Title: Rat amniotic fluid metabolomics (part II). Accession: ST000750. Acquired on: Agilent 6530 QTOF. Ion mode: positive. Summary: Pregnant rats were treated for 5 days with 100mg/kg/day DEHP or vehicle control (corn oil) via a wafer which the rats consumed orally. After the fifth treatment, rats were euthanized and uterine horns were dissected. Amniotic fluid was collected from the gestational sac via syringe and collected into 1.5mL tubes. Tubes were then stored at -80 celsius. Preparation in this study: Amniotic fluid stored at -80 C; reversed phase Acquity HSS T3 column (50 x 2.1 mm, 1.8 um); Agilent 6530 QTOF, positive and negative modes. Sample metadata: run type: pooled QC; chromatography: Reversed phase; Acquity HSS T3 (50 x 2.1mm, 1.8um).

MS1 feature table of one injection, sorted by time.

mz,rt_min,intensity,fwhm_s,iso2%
931.645,22.81,5.7e3,4,-
169.116,22.81,4.7e3,5,-
462.333,22.81,4.2e3,3,-
447.346,22.82,2.8e4,10,-
635.481,22.82,2.8e4,6,-
354.197,22.82,2.2e4,5,-
583.395,22.82,2.1e4,4,-
631.448,22.82,2.1e4,9,-
530.360,22.82,2.0e4,5,-
585.412,22.82,1.8e4,10,-
671.489,22.82,1.7e4,3,19
609.450,22.82,7.8e3,2,-
607.438,22.82,6.9e3,3,-
576.426,22.82,6.8e3,4,-
433.334,22.82,6.0e3,5,-
712.461,22.82,5.3e3,4,-
355.209,22.82,5.2e3,5,-
833.603,22.82,5.0e3,3,-
716.458,22.82,4.8e3,4,-
662.449,22.82,4.5e3,3,-
455.331,22.82,4.4e3,5,-
352.265,22.82,4.3e3,4,-
299.187,22.82,4.0e3,4,-
909.563,22.82,4.0e3,7,-
754.472,22.82,3.9e3,4,-
503.377,22.83,2.8e4,4,-
345.211,22.83,2.6e4,4,-
301.211,22.83,2.3e4,3,-
496.344,22.83,1.6e4,12,-
307.265,22.83,1.3e4,4,-
629.436,22.83,1.3e4,13,-
267.268,22.83,1.1e4,3,-
504.372,22.83,9.5e3,3,-
845.613,22.83,9.0e3,4,-
473.346,22.83,8.8e3,4,-
299.257,22.83,8.7e3,3,-
363.184,22.83,8.3e3,3,-
868.535,22.83,7.6e3,4,-
393.220,22.83,7.4e3,4,-
588.425,22.83,7.3e3,7,-
399.220,22.83,6.6e3,4,-
602.444,22.83,6.4e3,3,-
549.411,22.83,6.4e3,4,-
846.599,22.83,6.2e3,4,-
479.349,22.83,5.4e3,4,-
416.225,22.83,5.4e3,3,-
758.549,22.83,4.9e3,5,-
612.435,22.83,4.7e3,9,-
340.215,22.83,4.6e3,4,-
703.518,22.83,4.5e3,7,-
856.575,22.83,4.2e3,7,-
869.558,22.83,4.1e3,10,-
892.545,22.83,4.0e3,10,-
519.400,22.83,2.7e4,4,-
244.191,22.83,2.6e4,3,-
590.447,22.83,2.6e4,9,-
266.173,22.83,2.3e4,3,-
700.452,22.83,2.3e4,4,-
362.303,22.83,2.0e4,3,-
222.182,22.83,1.9e4,3,-
341.200,22.83,1.6e4,5,-
242.211,22.83,1.5e4,3,-
457.331,22.83,1.4e4,7,-
249.173,22.83,1.2e4,2,-
220.167,22.83,1.2e4,3,-
605.425,22.83,9.7e3,5,-
294.170,22.83,8.0e3,2,-
649.444,22.83,7.6e3,10,99
603.436,22.83,6.9e3,3,-
556.380,22.83,6.6e3,2,-
451.372,22.83,6.6e3,4,-
352.197,22.83,5.6e3,4,-
495.363,22.83,5.5e3,6,-
870.566,22.83,5.3e3,4,-
226.182,22.83,4.2e3,2,-
877.558,22.83,4.0e3,6,-
284.295,22.84,1.9e4,3,-
483.325,22.84,1.2e4,2,-
793.624,22.84,1.1e4,2,-
306.276,22.84,1.1e4,3,-
274.675,22.84,9.0e3,3,-
356.192,22.84,8.8e3,5,-
718.468,22.84,6.3e3,10,-
402.793,22.84,5.2e3,3,-
334.308,22.84,5.2e3,2,-
625.436,22.84,4.9e3,4,-
719.488,22.84,4.3e3,6,-
860.545,22.85,2.2e4,7,-
637.489,22.85,1.1e4,3,-
710.443,22.85,6.3e3,3,-
327.224,22.85,6.0e3,4,-
953.675,22.85,5.6e3,4,57
189.129,22.85,4.6e3,5,-
763.564,22.85,4.0e3,4,-
168.615,22.86,1.6e4,6,-
514.438,22.86,5.6e3,4,-
975.707,22.86,5.0e3,3,-
225.185,22.86,4.1e3,10,-
639.455,22.86,4.1e3,4,-
145.954,22.87,1.3e4,3,-
99.969,22.87,1.3e4,3,-
167.013,22.87,1.2e4,3,-
140.995,22.87,1.1e4,2,-
254.171,22.87,1.0e4,3,-
892.698,22.87,5.3e3,10,-
116.986,22.87,5.0e3,2,-
101.965,22.87,4.9e3,2,-
141.961,22.87,4.5e3,2,-
186.981,22.88,1.4e4,3,-
651.427,22.88,7.1e3,5,-
873.574,22.88,6.1e3,6,-
316.216,22.88,6.0e3,3,-
142.991,22.88,4.1e3,2,-
365.266,22.88,3.0e4,3,-
642.409,22.88,4.3e3,4,-
836.543,22.89,2.8e4,6,-
557.406,22.89,2.0e4,3,-
637.474,22.89,1.8e4,2,-
838.557,22.89,1.7e4,7,-
695.483,22.89,7.7e3,7,-
461.355,22.89,7.7e3,10,-
586.422,22.89,7.6e3,4,-
636.478,22.89,6.0e3,4,-
867.603,22.89,5.0e3,3,-
789.583,22.89,5.0e3,3,-
437.361,22.90,3.1e4,3,-
575.463,22.90,2.7e4,2,-
175.015,22.90,2.5e4,3,-
339.185,22.90,2.2e4,6,43
537.409,22.90,2.1e4,3,-
519.397,22.90,1.9e4,10,-
862.560,22.90,1.9e4,5,-
459.345,22.90,1.8e4,5,-
691.503,22.90,1.7e4,5,-
560.407,22.90,1.6e4,4,-
435.345,22.90,1.6e4,5,-
625.446,22.90,1.4e4,3,-
611.431,22.90,1.2e4,11,-
431.349,22.90,1.2e4,6,-
780.547,22.90,1.1e4,4,-
735.522,22.90,1.1e4,3,-
863.574,22.90,1.0e4,8,-
463.341,22.90,9.3e3,4,-
814.560,22.90,9.1e3,9,45
876.547,22.90,9.1e3,9,-
779.546,22.90,9.1e3,3,-
840.573,22.90,9.0e3,5,-
339.280,22.90,8.8e3,4,-
719.482,22.90,7.7e3,6,-
419.345,22.90,7.4e3,5,-
511.364,22.90,7.2e3,2,-
823.575,22.90,7.2e3,3,-
868.549,22.90,6.8e3,11,-
549.424,22.90,6.6e3,7,-
653.436,22.90,5.8e3,3,-
796.548,22.90,5.3e3,10,-
509.362,22.90,5.0e3,3,-
870.558,22.90,4.8e3,5,-
530.367,22.90,4.7e3,5,-
850.533,22.90,4.7e3,11,-
297.269,22.90,4.6e3,2,-
548.407,22.90,4.5e3,4,-
501.367,22.90,4.3e3,7,-
277.217,22.90,4.2e3,5,-
621.462,22.90,3.9e3,6,-
283.264,22.91,2.7e4,3,-
487.320,22.91,2.5e4,6,-
364.211,22.91,2.5e4,3,-
647.468,22.91,2.2e4,3,-
490.359,22.91,2.0e4,4,-
852.539,22.91,1.9e4,4,-
691.498,22.91,1.6e4,5,-
267.268,22.91,1.5e4,3,-
317.248,22.91,1.4e4,3,-
367.220,22.91,1.4e4,5,-
569.419,22.91,1.3e4,11,-
854.552,22.91,1.2e4,4,-
923.670,22.91,1.1e4,4,-
630.491,22.91,9.5e3,2,-
477.365,22.91,8.2e3,5,-
830.558,22.91,8.2e3,4,-
878.558,22.91,7.7e3,6,-
520.391,22.91,6.9e3,6,-
671.553,22.91,6.8e3,8,-
444.330,22.91,6.5e3,3,-
758.558,22.91,5.7e3,5,-
669.472,22.91,5.7e3,3,-
265.252,22.91,5.7e3,4,-
643.443,22.91,5.5e3,8,-
568.417,22.91,5.5e3,4,-
858.575,22.91,5.2e3,7,-
782.559,22.91,5.1e3,4,-
834.545,22.91,4.8e3,6,-
879.558,22.91,4.7e3,4,-
808.568,22.91,4.7e3,6,-
832.568,22.91,4.6e3,4,-
582.400,22.91,4.6e3,5,-
455.343,22.91,4.5e3,7,-
721.498,22.91,4.4e3,7,-
693.483,22.91,4.4e3,13,-
